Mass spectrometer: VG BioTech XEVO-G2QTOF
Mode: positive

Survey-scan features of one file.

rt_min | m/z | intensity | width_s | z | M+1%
0.65 | 97.968 | 7.7e1 | 4 | - | -
0.82 | 122.924 | 2.0e3 | 3 | - | -
1.06 | 111.080 | 2.4e2 | 2 | - | -
1.07 | 93.067 | 5.5e1 | 2 | - | -
1.09 | 143.122 | 1.4e2 | 2 | - | -
1.12 | 111.081 | 2.0e2 | 2 | - | -
1.12 | 93.072 | 4.6e1 | 3 | - | -
1.22 | 179.049 | 1.5e2 | 4 | - | -
1.34 | 309.089 | 8.1e1 | 3 | - | -
1.36 | 116.021 | 3.6e1 | 2 | - | -
1.37 | 144.014 | 1.3e2 | 3 | - | -
1.37 | 291.058 | 5.8e1 | 1 | - | -
1.38 | 144.008 | 1.7e2 | 2 | - | -
1.39 | 179.048 | 1.1e3 | 7 | 1 | 8
1.39 | 76.021 | 3.5e2 | 6 | - | -
1.39 | 130.049 | 2.1e2 | 3 | - | -
1.39 | 116.012 | 2.3e2 | 3 | - | -
1.39 | 144.020 | 4.3e1 | 2 | - | -
1.40 | 162.021 | 4.8e2 | 5 | - | -
1.40 | 309.100 | 1.3e2 | 5 | - | -
1.40 | 142.035 | 1.0e2 | 3 | - | -
1.40 | 291.062 | 7.9e1 | 2 | - | -
1.41 | 233.059 | 3.9e2 | 4 | - | -
1.41 | 310.085 | 1.3e2 | 3 | - | -
1.42 | 308.090 | 1.1e3 | 6 | - | -
1.42 | 144.011 | 1.6e2 | 2 | - | -
1.42 | 116.016 | 1.5e2 | 6 | - | -
1.43 | 84.044 | 1.7e2 | 5 | - | -
1.63 | 111.086 | 3.7e1 | 1 | - | -
1.65 | 111.081 | 1.8e2 | 1 | - | -
1.65 | 143.126 | 1.9e2 | 1 | - | -
1.67 | 143.122 | 8.9e1 | 1 | - | -
1.75 | 111.080 | 4.8e2 | 4 | - | -
1.75 | 93.070 | 1.8e2 | 2 | - | -
1.76 | 142.122 | 3.1e3 | 4 | 1 | 9
1.76 | 124.110 | 2.9e1 | 3 | - | -
1.76 | 124.113 | 6.3e1 | 2 | - | -
1.84 | 86.093 | 1.5e2 | 5 | - | -
1.90 | 86.096 | 2.9e2 | 5 | - | -
1.90 | 132.103 | 6.3e1 | 6 | - | -
1.98 | 200.123 | 1.8e2 | 5 | - | -
2.00 | 200.129 | 4.0e2 | 4 | - | -
2.01 | 140.106 | 2.4e2 | 5 | - | -
2.05 | 158.960 | 7.8e1 | 5 | - | -
2.26 | 121.080 | 3.3e1 | 2 | - | -
2.27 | 103.054 | 1.1e2 | 3 | - | -
2.27 | 166.087 | 2.9e2 | 2 | - | -
2.28 | 120.081 | 1.0e3 | 2 | 1 | 10
2.52 | 163.037 | 1.1e2 | 4 | - | -
2.68 | 107.050 | 2.2e2 | 7 | - | -
2.68 | 118.033 | 1.2e2 | 4 | - | -
2.69 | 145.028 | 2.1e3 | 5 | - | -
2.69 | 117.033 | 1.8e3 | 5 | - | -
2.69 | 135.043 | 1.5e3 | 5 | - | -
2.70 | 163.038 | 4.6e3 | 5 | 1 | 15
2.70 | 89.038 | 9.7e2 | 5 | 1 | 14
2.71 | 77.040 | 6.2e1 | 3 | - | -
2.73 | 79.052 | 8.4e1 | 4 | - | -
2.73 | 118.037 | 5.0e1 | 1 | - | -
2.77 | 163.039 | 6.6e2 | 3 | 1 | 8
2.79 | 117.031 | 1.7e2 | 3 | - | -
2.89 | 304.044 | 6.1e1 | 2 | - | -
2.92 | 774.207 | 2.9e2 | 4 | - | -
2.92 | 611.163 | 1.8e2 | 3 | - | -
2.92 | 147.068 | 4.1e1 | 1 | - | -
2.92 | 627.160 | 3.2e2 | 3 | 1 | 46
2.92 | 611.149 | 9.2e1 | 1 | - | -
2.93 | 304.058 | 1.9e2 | 3 | - | -
2.93 | 465.104 | 2.0e3 | 3 | 1 | 26
2.93 | 303.050 | 1.9e3 | 4 | - | -
2.93 | 773.213 | 1.4e3 | 3 | - | -
2.93 | 775.207 | 1.8e2 | 3 | - | -
2.93 | 612.163 | 8.0e1 | 2 | - | -
2.93 | 775.194 | 6.6e1 | 4 | - | -
2.93 | 145.049 | 3.5e1 | 2 | - | -
2.97 | 466.099 | 4.0e2 | 4 | - | -
2.97 | 627.170 | 1.5e2 | 1 | - | -
2.97 | 774.230 | 1.5e2 | 1 | - | -
3.03 | 147.064 | 6.6e1 | 2 | - | -
3.04 | 129.056 | 2.2e2 | 2 | - | -
3.04 | 759.222 | 2.0e2 | 5 | - | -
3.04 | 449.109 | 2.7e3 | 4 | 1 | 23
3.04 | 757.221 | 1.6e3 | 3 | - | -
3.04 | 611.164 | 8.1e2 | 2 | 1 | 22
3.04 | 595.164 | 3.4e2 | 3 | - | -
3.04 | 289.059 | 8.8e1 | 2 | - | -
3.05 | 287.055 | 3.3e3 | 4 | - | -
3.06 | 612.155 | 1.5e2 | 4 | - | -
3.06 | 85.030 | 7.3e1 | 5 | - | -
3.07 | 613.184 | 4.3e1 | 4 | - | -
3.07 | 611.178 | 2.1e2 | 2 | - | -
3.13 | 612.165 | 2.7e2 | 3 | - | -
3.13 | 759.234 | 2.3e2 | 1 | - | -
3.14 | 129.051 | 1.3e2 | 3 | - | -
3.14 | 287.055 | 3.6e3 | 4 | 1 | 19
3.14 | 595.157 | 2.8e2 | 2 | - | -
3.14 | 85.028 | 1.8e2 | 1 | - | -
3.15 | 757.220 | 2.2e3 | 3 | 1 | 39
3.15 | 449.107 | 3.2e3 | 3 | 1 | 22
3.15 | 611.162 | 1.0e3 | 4 | - | -
3.15 | 147.071 | 3.5e1 | 1 | - | -
3.15 | 329.059 | 2.7e1 | 2 | - | -
3.16 | 289.068 | 4.4e1 | 3 | - | -
3.16 | 596.167 | 1.2e2 | 2 | - | -
3.16 | 147.062 | 5.7e1 | 2 | - | -
3.17 | 289.056 | 1.3e2 | 3 | - | -
3.17 | 129.058 | 8.2e1 | 3 | - | -
3.18 | 612.146 | 7.4e1 | 2 | - | -
3.18 | 451.122 | 7.5e1 | 2 | - | -
3.20 | 612.174 | 7.5e1 | 2 | - | -
3.24 | 145.026 | 3.7e2 | 3 | - | -
3.24 | 89.038 | 7.5e1 | 3 | - | -
3.25 | 177.050 | 6.3e1 | 2 | - | -
3.53 | 235.181 | 1.3e3 | 3 | 1 | 21
3.53 | 86.096 | 1.1e3 | 3 | 1 | 11
3.57 | 236.185 | 1.4e2 | 4 | - | -
3.75 | 317.065 | 1.8e2 | 3 | - | -
3.76 | 933.269 | 3.0e2 | 2 | - | -
3.79 | 933.289 | 1.3e2 | 1 | 1 | 71
3.91 | 303.050 | 1.2e4 | 5 | 1 | 17
3.91 | 465.104 | 1.8e3 | 3 | - | -
3.91 | 612.153 | 4.0e2 | 4 | - | -
3.91 | 85.029 | 3.6e2 | 2 | - | -
3.92 | 613.184 | 1.5e2 | 3 | - | -
3.92 | 611.160 | 2.0e3 | 2 | - | -
3.92 | 612.173 | 4.6e2 | 5 | - | -
3.92 | 71.050 | 1.3e2 | 2 | - | -
3.93 | 129.057 | 4.3e2 | 2 | - | -
3.94 | 147.062 | 6.3e1 | 3 | - | -
3.94 | 71.048 | 6.6e1 | 1 | - | -
4.10 | 287.055 | 2.6e3 | 3 | 1 | 17
4.10 | 85.029 | 5.3e1 | 3 | - | -
4.10 | 147.065 | 7.2e1 | 2 | - | -
4.12 | 449.107 | 2.9e2 | 1 | - | -
4.13 | 595.182 | 1.6e2 | 2 | - | -
4.19 | 595.166 | 1.5e3 | 5 | 1 | 32
4.19 | 85.028 | 3.0e2 | 3 | - | -
4.19 | 129.054 | 2.8e2 | 3 | - | -
4.20 | 287.055 | 8.9e3 | 4 | 1 | 16
4.20 | 449.108 | 1.5e3 | 5 | - | -
4.20 | 71.049 | 9.5e1 | 4 | - | -
4.20 | 147.064 | 1.5e2 | 5 | - | -
4.21 | 130.056 | 5.8e1 | 3 | - | -
4.24 | 595.150 | 1.1e2 | 2 | - | -
4.25 | 288.068 | 8.7e1 | 2 | - | -
4.61 | 608.291 | 1.9e2 | 1 | - | -
4.61 | 590.286 | 1.3e2 | 1 | - | -
4.62 | 590.274 | 3.0e2 | 2 | - | -
4.62 | 173.092 | 3.2e1 | 2 | - | -
4.62 | 171.084 | 1.0e2 | 1 | - | -
4.62 | 169.084 | 5.8e1 | 2 | - | -
4.63 | 608.308 | 8.7e1 | 2 | - | -
4.63 | 608.299 | 1.5e2 | 1 | - | -
4.87 | 211.166 | 1.3e2 | 3 | - | -
4.87 | 193.161 | 1.1e2 | 2 | - | -
4.88 | 175.149 | 6.2e1 | 2 | - | -
4.89 | 135.115 | 1.1e2 | 2 | - | -
4.89 | 109.100 | 7.4e1 | 1 | - | -
4.98 | 624.301 | 8.0e1 | 3 | - | -
5.23 | 171.081 | 1.2e2 | 3 | - | -
5.24 | 422.202 | 1.2e3 | 2 | 1 | 38
5.24 | 255.172 | 6.2e1 | 2 | - | -
5.25 | 608.289 | 9.8e2 | 3 | 1 | 60
5.25 | 122.028 | 7.5e2 | 2 | - | -
5.25 | 591.281 | 3.5e2 | 2 | 1 | 51
5.25 | 301.180 | 3.5e2 | 3 | - | -
5.25 | 125.097 | 8.1e1 | 2 | - | -
5.25 | 169.085 | 3.8e2 | 3 | - | -
5.25 | 424.223 | 2.6e1 | 2 | - | -
5.26 | 123.080 | 1.2e2 | 3 | - | -
5.28 | 145.060 | 1.6e2 | 3 | - | -
5.29 | 796.349 | 2.8e2 | 2 | - | -
5.29 | 415.223 | 6.5e1 | 4 | - | -
5.29 | 794.354 | 1.3e3 | 2 | - | -
5.29 | 777.342 | 1.6e2 | 1 | - | -
5.30 | 647.305 | 9.1e1 | 2 | - | -
5.31 | 795.369 | 3.8e2 | 1 | 1 | 19
5.31 | 796.312 | 3.8e1 | 2 | - | -
5.31 | 795.342 | 2.4e2 | 2 | - | -
5.31 | 777.365 | 7.6e1 | 3 | - | -
5.36 | 719.330 | 2.2e2 | 2 | - | -
5.37 | 738.337 | 5.3e2 | 2 | - | -
5.37 | 719.315 | 3.2e2 | 2 | - | -
5.38 | 122.025 | 8.6e1 | 2 | - | -
5.38 | 737.331 | 1.2e3 | 2 | - | -
5.39 | 251.075 | 4.1e1 | 2 | - | -
5.47 | 169.082 | 7.0e1 | 5 | - | -
5.55 | 169.090 | 6.9e1 | 1 | - | -
5.55 | 125.096 | 1.5e2 | 6 | - | -
5.59 | 123.080 | 2.7e2 | 6 | - | -
5.60 | 169.080 | 1.1e2 | 5 | - | -
5.70 | 169.084 | 4.5e1 | 4 | - | -
5.84 | 283.168 | 4.7e1 | 8 | - | -
5.84 | 170.092 | 1.9e2 | 4 | - | -
5.84 | 151.075 | 6.9e1 | 3 | - | -
5.85 | 125.061 | 6.5e1 | 5 | - | -
5.85 | 124.085 | 5.8e1 | 5 | - | -
5.86 | 125.095 | 2.2e2 | 8 | - | -
5.86 | 531.194 | 1.0e2 | 6 | - | -
5.86 | 265.150 | 7.7e1 | 4 | - | -
